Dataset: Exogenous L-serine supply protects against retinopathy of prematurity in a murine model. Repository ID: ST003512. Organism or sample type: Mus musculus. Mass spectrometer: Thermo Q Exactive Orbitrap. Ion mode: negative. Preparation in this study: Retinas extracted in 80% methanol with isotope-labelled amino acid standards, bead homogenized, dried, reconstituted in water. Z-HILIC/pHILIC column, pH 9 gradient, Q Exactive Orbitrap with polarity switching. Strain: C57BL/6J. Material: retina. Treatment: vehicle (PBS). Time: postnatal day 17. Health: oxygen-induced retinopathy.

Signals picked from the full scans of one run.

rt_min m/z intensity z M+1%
0.10 100.984 1.9e4 - -
0.12 269.248 5.5e4 - -
0.12 72.008 4.4e4 - -
0.12 330.999 3.9e4 - -
0.12 255.306 1.5e4 - -
0.12 283.350 1.2e4 - -
0.15 91.021 1.1e5 - -
0.15 219.174 1.0e5 1 15
0.15 96.976 8.4e4 - -
0.15 194.938 7.2e4 - -
0.15 257.239 2.2e4 - -
0.15 293.890 1.4e4 - -
0.15 234.931 1.2e4 - -
0.17 292.890 6.6e4 - -
0.17 174.953 3.9e4 - -
0.17 155.945 3.3e4 - -
0.17 125.898 2.3e4 - -
0.20 105.935 6.7e4 - -
0.20 94.996 3.1e4 - -
0.20 203.833 1.5e4 - -
0.20 217.835 1.2e4 - -
0.22 173.956 6.0e4 1 18
0.22 94.962 2.9e4 - -
0.22 215.836 2.9e4 - -
0.22 137.026 1.3e4 - -
0.22 293.178 1.3e4 - -
0.24 196.993 1.0e5 - -
0.24 232.923 9.5e4 - -
0.24 194.904 8.9e4 - -
0.24 499.148 3.3e4 - -
0.24 310.901 3.3e4 - -
0.24 156.943 1.8e4 - -
0.24 117.927 1.4e4 - -
0.26 126.904 5.8e4 - -
0.26 128.966 2.9e4 - -
0.26 513.164 2.3e4 - -
0.26 197.993 1.4e4 - -
0.26 176.928 1.4e4 - -
0.26 234.920 1.3e4 - -
0.26 195.904 1.2e4 - -
0.29 233.923 1.7e4 - -
0.31 221.836 1.7e4 - -
0.33 134.043 1.6e4 - -
0.33 226.091 1.4e4 - -
0.33 86.032 1.3e4 - -
0.33 574.919 1.3e4 - -
0.33 221.029 1.2e4 - -
0.40 396.864 1.4e4 - -
0.42 126.969 7.8e4 - -
0.42 141.019 1.8e4 - -
0.42 227.092 1.6e4 - -
0.42 132.029 1.5e4 - -
0.42 157.314 1.2e4 - -
0.44 166.982 6.1e4 - -
0.44 256.960 1.5e4 - -
0.47 485.133 3.2e4 - -
0.47 107.933 2.9e4 - -
0.47 121.003 1.9e4 - -
0.47 135.944 1.5e4 - -
0.47 125.054 1.2e4 - -
0.47 180.040 1.2e4 - -
0.47 129.032 1.2e4 - -
0.53 106.020 1.0e5 - -
0.53 117.019 7.1e4 - -
0.53 133.990 4.6e4 - -
0.53 245.078 1.5e4 - -
0.53 100.984 1.4e4 - -
0.55 221.840 1.8e4 - -
0.55 134.972 1.8e4 - -
0.55 280.130 1.7e4 - -
0.55 273.109 1.6e4 - -
0.55 203.075 1.5e4 - -
0.55 183.030 1.5e4 - -
0.55 135.970 1.4e4 - -
0.55 574.935 1.4e4 - -
0.55 122.047 1.3e4 - -
0.55 69.891 1.2e4 - -
0.58 134.042 1.7e4 - -
0.58 88.489 1.6e4 - -
0.58 265.120 1.1e4 - -
0.60 107.015 2.7e4 - -
0.60 69.917 1.5e4 - -
0.60 244.094 1.5e4 - -
0.60 178.982 1.4e4 - -
0.60 827.911 1.2e4 - -
0.62 141.029 1.8e4 - -
0.62 221.842 1.6e4 - -
0.64 143.081 1.3e4 - -
0.66 207.011 2.1e4 - -
0.69 233.923 1.3e4 - -
0.71 211.080 1.2e4 - -
0.73 107.015 4.2e4 - -
0.73 134.046 3.5e4 - -
0.73 199.080 2.7e4 - -
0.73 78.384 2.5e4 - -
0.73 134.042 2.4e4 - -
0.73 221.845 2.0e4 - -
0.73 279.110 1.9e4 - -
0.73 257.078 1.7e4 - -
0.73 219.099 1.7e4 - -
0.73 72.008 1.7e4 - -
0.73 148.087 1.6e4 - -
0.73 69.917 1.6e4 - -
0.73 574.923 1.6e4 - -
0.73 132.029 1.5e4 - -
0.73 182.056 1.4e4 - -
0.73 292.131 1.3e4 - -
0.73 256.119 1.2e4 - -
0.73 162.049 1.2e4 - -
0.75 231.087 1.9e4 - -
0.75 166.097 1.6e4 - -
0.75 196.971 1.5e4 - -
0.75 163.050 1.3e4 - -
0.75 204.051 1.3e4 - -
0.77 132.038 5.8e4 - -
0.77 137.071 3.3e4 - -
0.77 228.099 2.6e4 - -
0.77 208.061 2.2e4 - -
0.77 110.071 1.9e4 - -
0.77 139.006 1.8e4 - -
0.77 72.992 1.7e4 - -
0.77 232.119 1.5e4 - -
0.77 235.974 1.4e4 - -
0.77 146.047 1.3e4 - -
0.77 216.051 1.3e4 - -
0.79 196.061 8.9e4 - -
0.79 155.035 7.8e4 - -
0.79 117.044 4.7e4 - -
0.79 267.099 2.8e4 - -
0.79 119.047 2.7e4 - -
0.79 186.066 2.5e4 - -
0.79 253.120 2.2e4 - -
0.79 238.109 1.6e4 - -
0.79 91.012 1.4e4 - -
0.82 233.983 2.1e4 - -
0.82 84.706 2.1e4 - -
0.82 126.066 1.9e4 - -
0.82 150.996 1.5e4 - -
0.84 98.035 5.7e4 - -
0.84 120.015 3.8e4 - -
0.84 178.080 2.2e4 - -
0.84 311.294 1.7e4 - -
0.84 341.206 1.6e4 - -
0.86 147.030 7.3e4 - -
0.86 134.058 5.1e4 - -
0.86 215.067 3.6e4 - -
0.86 120.043 3.1e4 - -
0.86 256.094 2.7e4 - -
0.86 78.384 2.5e4 - -
0.86 88.489 2.5e4 - -
0.86 163.069 2.3e4 - -
0.86 111.038 2.2e4 - -
0.86 157.313 2.2e4 - -
0.86 353.952 1.9e4 - -
0.86 202.108 1.9e4 - -
0.86 284.125 1.6e4 - -
0.86 201.096 1.5e4 - -
0.86 462.306 1.4e4 - -
0.86 187.216 1.4e4 - -
0.86 291.110 1.3e4 - -
0.86 100.984 1.2e4 - -
0.88 241.083 5.1e4 - -
0.88 226.072 3.9e4 - -
0.88 203.868 3.7e4 - -
0.88 77.968 3.6e4 - -
0.88 131.043 3.6e4 - -
0.88 119.043 3.0e4 - -
0.88 152.081 2.5e4 - -
0.88 105.032 2.2e4 - -
0.88 185.057 2.1e4 - -
0.88 281.114 2.0e4 - -
0.88 827.905 1.9e4 - -
0.88 78.353 1.6e4 - -
0.88 221.849 1.6e4 - -
0.88 279.667 1.5e4 - -
0.88 293.126 1.5e4 - -
0.88 906.110 1.5e4 - -
0.88 129.032 1.3e4 - -
0.88 172.086 1.3e4 - -
0.90 236.093 1.7e4 - -
0.90 100.681 1.5e4 - -
0.90 128.034 1.3e4 - -
0.90 238.072 1.3e4 - -
0.90 242.115 1.2e4 - -
0.93 135.055 9.6e4 - -
0.93 93.008 9.5e4 - -
0.93 199.072 8.4e4 - -
0.93 174.066 8.4e4 - -
0.93 158.071 8.2e4 - -
0.93 188.093 7.9e4 - -
0.93 137.045 6.9e4 - -
0.93 142.040 6.6e4 - -
0.93 164.056 5.6e4 - -
0.93 108.032 5.4e4 - -
0.93 218.103 5.3e4 - -
0.93 94.040 5.3e4 - -
0.93 172.069 5.2e4 - -
0.93 170.046 5.2e4 - -
0.93 139.050 4.8e4 - -
0.93 178.072 4.5e4 - -
0.93 123.066 4.1e4 - -
0.93 172.050 3.9e4 - -
0.93 95.060 3.9e4 - -
0.93 212.056 3.4e4 - -
0.93 192.088 3.3e4 - -
0.93 151.069 3.0e4 - -
0.93 173.065 2.9e4 - -
0.93 187.097 2.9e4 - -
0.93 141.019 2.2e4 - -
0.93 103.029 2.1e4 - -
0.93 100.680 1.8e4 - -
0.93 156.030 1.7e4 - -
0.93 239.067 1.7e4 - -
0.93 214.831 1.6e4 - -
0.93 197.045 1.6e4 - -
0.93 139.069 1.6e4 - -
0.93 143.081 1.6e4 - -
0.93 158.058 1.5e4 - -
0.93 154.040 1.4e4 - -
0.93 209.057 1.3e4 - -
0.95 212.093 1.1e5 - -
0.95 146.054 7.6e4 - -
0.95 143.035 7.5e4 - -
0.95 207.087 3.8e4 - -
0.95 238.083 3.1e4 - -
0.95 181.072 2.6e4 - -
0.95 96.984 1.9e4 - -
0.95 153.077 1.6e4 - -
0.95 115.577 1.6e4 - -
0.95 204.051 1.5e4 - -
0.95 462.302 1.4e4 - -
0.97 187.072 6.2e4 - -
0.97 144.043 3.3e4 - -
0.97 149.070 2.6e4 - -
0.99 237.088 7.6e4 - -
0.99 84.019 6.7e4 - -
0.99 200.056 6.2e4 - -
0.99 242.103 5.0e4 - -
0.99 189.088 4.8e4 - -
0.99 197.082 4.1e4 - -
0.99 147.055 3.9e4 - -
0.99 282.110 3.9e4 - -
0.99 266.115 3.6e4 - -
0.99 174.041 3.5e4 - -
0.99 139.061 3.3e4 - -
0.99 253.083 2.7e4 - -
0.99 153.065 2.6e4 - -
0.99 148.087 1.9e4 - -
0.99 305.126 1.9e4 - -
0.99 258.110 1.8e4 - -
0.99 132.083 1.2e4 - -
0.99 109.003 1.2e4 - -
1.02 89.013 1.1e5 - -
1.02 117.019 1.1e5 - -
1.02 135.030 1.1e5 - -
1.02 201.077 1.0e5 - -
1.02 156.055 1.0e5 - -
1.02 214.072 1.0e5 - -
1.02 191.092 1.0e5 - -
1.02 162.077 9.5e4 - -
1.02 148.061 8.8e4 - -
1.02 164.081 8.5e4 - -
1.02 211.072 8.5e4 - -
1.02 243.099 8.3e4 - -
1.02 176.056 7.2e4 - -
1.02 229.083 7.1e4 - -
1.02 169.050 6.9e4 - -
1.02 252.099 6.0e4 - -
1.02 239.104 5.9e4 - -
1.02 201.088 5.7e4 - -
1.02 255.099 5.7e4 - -
1.02 199.061 5.5e4 - -
1.02 227.104 5.3e4 - -
1.02 223.072 5.1e4 - -
1.02 67.029 5.1e4 - -
1.02 164.064 4.7e4 - -
1.02 224.093 4.7e4 - -
1.02 146.046 4.3e4 - -
1.02 197.057 4.2e4 - -
1.02 251.104 4.1e4 - -
1.02 122.071 4.1e4 - -
1.02 257.114 4.1e4 - -
1.02 215.092 4.1e4 - -
1.02 231.099 4.0e4 - -
1.02 179.092 3.6e4 - -
1.02 149.082 3.5e4 - -
1.02 78.966 3.5e4 - -
1.02 134.046 3.3e4 - -
1.02 160.069 3.2e4 - -
1.02 240.099 3.2e4 - -
1.02 264.099 3.2e4 - -
1.02 215.104 3.1e4 - -
1.02 109.050 3.0e4 - -
1.02 246.098 2.8e4 - -
1.02 129.044 2.6e4 - -
1.02 78.384 2.6e4 - -
1.02 168.076 2.5e4 - -
1.02 245.114 2.5e4 - -
1.02 268.094 2.4e4 - -
1.02 96.044 2.3e4 - -
1.02 134.042 2.2e4 - -
1.02 147.074 2.1e4 - -
1.02 250.083 2.1e4 - -
1.02 69.917 2.0e4 - -
1.02 294.110 1.9e4 - -
1.02 261.109 1.7e4 - -
1.02 157.313 1.6e4 - -
1.02 221.103 1.6e4 - -
1.02 276.099 1.5e4 - -
1.02 242.078 1.4e4 - -
1.02 629.246 1.3e4 - -
1.02 146.047 1.3e4 - -
1.04 174.077 1.1e5 - -
1.04 151.061 9.1e4 - -
1.04 228.088 8.4e4 - -
1.04 230.103 6.2e4 - -
1.04 182.046 5.6e4 - -
1.04 104.024 5.5e4 - -
1.04 107.055 5.1e4 - -
1.04 96.032 3.7e4 - -
1.04 226.109 3.2e4 - -
1.04 269.115 3.1e4 - -
1.04 148.069 2.8e4 - -
1.04 93.045 2.8e4 - -
1.04 296.125 2.0e4 - -
1.04 280.094 1.8e4 - -
1.04 132.030 1.6e4 - -
1.04 256.119 1.5e4 - -
1.04 244.094 1.5e4 - -
1.04 150.996 1.5e4 - -
1.04 194.092 1.3e4 - -
1.04 69.891 1.2e4 - -
1.06 232.083 4.2e4 - -
1.06 195.066 3.2e4 - -
1.06 125.071 3.0e4 - -
1.06 199.097 2.5e4 - -
1.06 254.115 2.3e4 - -
1.06 94.996 2.3e4 - -
1.06 94.963 2.1e4 - -
1.06 245.078 1.4e4 - -
1.06 252.088 1.3e4 - -
1.08 134.054 4.7e4 - -
1.08 214.108 3.2e4 - -
1.08 175.097 2.6e4 - -
1.08 185.069 2.4e4 - -
1.08 190.080 2.3e4 - -
1.08 217.108 2.2e4 - -
1.08 108.046 1.6e4 - -
1.10 227.067 2.9e4 - -
1.10 235.072 1.8e4 - -
1.10 206.103 1.3e4 - -
1.12 83.043 1.7e4 - -
1.15 205.831 1.5e4 - -
1.19 160.061 1.0e5 - -
1.19 135.066 9.6e4 - -
1.19 122.054 4.1e4 - -
1.19 270.110 3.1e4 - -
1.19 249.088 3.0e4 - -
1.19 241.119 2.8e4 - -
1.19 221.029 1.7e4 - -
1.19 327.190 1.6e4 - -
1.21 121.059 4.6e4 - -
1.21 217.083 4.2e4 - -
1.21 226.091 2.2e4 - -
1.21 188.064 1.7e4 - -
1.21 277.001 1.6e4 - -
1.21 284.125 1.6e4 - -
1.21 684.221 1.2e4 - -
1.23 205.108 2.6e4 - -
1.23 221.853 1.9e4 - -
1.23 258.920 1.6e4 - -
1.23 178.097 1.6e4 - -
1.23 196.970 1.6e4 - -
1.23 827.913 1.4e4 - -
1.23 227.093 1.4e4 - -
1.23 91.045 1.3e4 - -
1.23 293.126 1.3e4 - -
1.23 132.083 1.3e4 - -
1.23 184.069 1.2e4 - -
1.25 94.996 2.4e4 - -
1.25 84.707 1.5e4 - -
1.25 233.923 1.4e4 - -
1.28 132.031 1.3e4 - -
1.30 181.050 2.8e4 - -
1.30 83.037 1.8e4 - -
1.30 207.011 1.8e4 - -
1.30 145.014 1.5e4 - -
1.30 135.944 1.4e4 - -
1.32 160.087 2.5e4 - -
1.32 84.706 2.4e4 - -
1.32 259.094 2.4e4 - -
1.32 145.059 2.2e4 - -
1.32 112.984 1.4e4 - -
1.32 280.094 1.3e4 - -
1.34 123.019 1.0e5 - -
1.34 137.034 9.8e4 - -
1.34 191.056 9.6e4 - -
1.34 166.061 9.0e4 - -
1.34 138.029 8.9e4 - -
1.34 179.056 8.5e4 - -
